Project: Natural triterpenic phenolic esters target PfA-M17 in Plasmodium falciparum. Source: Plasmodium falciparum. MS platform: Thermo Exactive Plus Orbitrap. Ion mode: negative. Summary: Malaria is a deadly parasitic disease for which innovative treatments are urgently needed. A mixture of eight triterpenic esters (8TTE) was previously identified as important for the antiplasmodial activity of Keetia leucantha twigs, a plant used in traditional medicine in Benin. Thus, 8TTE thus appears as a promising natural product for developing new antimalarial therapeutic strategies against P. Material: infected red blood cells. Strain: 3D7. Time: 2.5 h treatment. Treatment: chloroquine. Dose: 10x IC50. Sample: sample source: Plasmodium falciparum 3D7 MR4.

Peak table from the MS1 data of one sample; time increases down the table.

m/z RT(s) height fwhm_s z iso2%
155.070 819 1.1e6 12 1 -
275.168 819 5.3e5 37 - -
182.117 819 4.3e5 13 - -
165.102 819 3.5e5 14 - -
129.091 819 3.1e5 7 - -
606.071 820 4.8e5 5 1 -
212.128 820 8.0e5 10 1 -
157.086 820 5.2e5 234 - -
272.149 820 4.4e5 13 - -
298.201 820 3.6e5 39 - -
286.201 820 3.4e5 8 - -
196.937 821 1.7e6 12 - -
159.065 821 3.0e6 7 1 -
372.900 821 1.6e6 6 - -
147.029 821 8.7e5 5 - -
136.076 821 5.6e5 8 - -
256.958 821 4.6e5 12 - -
125.060 821 4.3e5 10 - -
275.016 821 3.6e5 6 - -
268.131 822 1.3e6 11 1 39
548.864 822 1.0e6 6 - -
274.880 822 3.2e5 4 - -
161.081 824 1.3e6 13 - -
625.854 824 4.5e5 5 - -
713.836 824 3.5e5 30 - -
358.904 824 2.1e6 9 - -
526.857 824 5.2e5 7 - -
350.855 824 3.5e5 8 - -
131.070 824 3.5e5 2 - -
801.817 824 3.5e5 21 - -
350.874 824 3.1e5 3 - -
200.952 825 2.0e6 18 - -
350.904 825 7.6e5 8 - -
214.967 825 6.2e5 9 - -
350.738 825 5.7e5 7 - -
156.941 825 3.6e5 3 - -
191.019 825 1.7e6 5 - -
143.070 825 1.6e6 4 - -
703.347 825 8.9e5 7 - -
729.300 825 3.6e5 8 - -
739.891 825 3.4e5 6 - -
127.586 826 2.5e6 2 - -
360.947 826 1.2e6 6 - -
915.352 826 9.7e5 7 1 -
357.908 826 7.0e5 8 - -
767.420 826 5.3e5 7 - -
157.948 826 4.8e5 8 - -
199.956 826 4.5e5 10 - -
615.365 826 4.2e5 7 2 -
534.867 826 1.1e6 8 - -
127.585 827 2.5e6 5 - -
184.984 827 1.5e6 6 - -
827.371 827 1.3e6 7 - -
739.389 827 1.2e6 8 - -
855.401 827 7.3e5 5 1 -
879.309 827 5.0e5 5 2 -
174.984 827 4.8e5 5 - -
174.989 827 3.6e5 9 - -
174.928 827 3.5e5 6 - -
710.830 827 3.3e5 9 - -
966.788 828 1.8e6 6 1 -
174.978 828 8.5e5 7 - -
943.382 828 8.1e5 7 1 -
791.328 828 8.1e5 6 - -
174.626 828 7.5e5 6 - -
553.337 828 5.5e5 8 - -
641.319 828 4.4e5 7 - -
189.076 828 8.8e5 7 - -
174.979 828 8.4e5 8 - -
651.408 828 7.1e5 10 - -
174.943 828 6.8e5 7 - -
174.976 828 6.1e5 6 - -
174.968 828 4.7e5 9 - -
174.935 828 4.3e5 10 - -
127.585 829 2.2e6 5 - -
350.927 829 2.0e6 9 - -
205.034 829 1.1e6 6 1 -
714.824 829 6.6e5 5 - -
264.950 829 5.2e5 6 - -
802.805 829 4.1e5 3 - -
192.022 829 3.1e6 2 - -
350.909 829 2.6e6 9 - -
550.840 829 1.3e6 6 - -
538.861 829 1.2e6 5 1 -
626.842 829 8.4e5 6 - -
726.803 829 7.9e5 6 - -
579.793 829 4.8e5 20 - -
350.871 829 4.4e5 4 - -
374.876 830 3.6e6 7 1 3
174.939 830 1.4e6 7 - -
186.934 830 1.3e6 6 - -
173.008 830 3.5e6 2 - -
755.756 830 3.2e5 11 - -
159.065 831 1.2e6 3 - -
174.939 831 1.1e6 9 - -
174.973 831 7.8e5 4 - -
450.879 831 7.3e5 6 - -
129.055 831 5.0e5 25 - -
129.019 831 3.5e5 21 - -
201.411 832 5.1e5 18 - -
